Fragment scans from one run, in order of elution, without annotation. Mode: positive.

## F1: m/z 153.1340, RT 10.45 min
over 20% at m/z 108.078 125.081 111.090 135.049 110.079.

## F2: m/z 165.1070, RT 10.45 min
over 20% at m/z 124.087.
5 to 20% at m/z 83.059 125.070 125.090 81.056 75.901 148.087 136.100 108.063.
up to 5% at m/z 149.083 147.092.

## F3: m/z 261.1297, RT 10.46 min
over 20% at m/z 261.131.
5 to 20% at m/z 90.976 219.173 113.059 227.088 254.901.
up to 5% at m/z 144.979.

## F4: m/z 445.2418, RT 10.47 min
over 20% at m/z 445.239 443.305 443.339.
5 to 20% at m/z 399.232 377.171 442.388 284.103 335.278 263.062 315.200 379.156.
up to 5% at m/z 206.900 211.094 106.969 341.172 363.142 402.978 133.091 134.918 319.041 317.870.

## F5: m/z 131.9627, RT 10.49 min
over 20% at m/z 121.967.
5 to 20% at m/z 86.097 131.961 122.970.

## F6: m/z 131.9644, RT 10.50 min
over 20% at m/z 121.966.
5 to 20% at m/z 131.961.

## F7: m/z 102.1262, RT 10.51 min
over 20% at m/z 101.071 102.125.
5 to 20% at m/z 102.072 100.944.

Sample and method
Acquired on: maXis
Study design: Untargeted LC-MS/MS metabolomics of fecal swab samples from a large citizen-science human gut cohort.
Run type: blank
Title: AmericanGut3K dataset
Tags: Fecal
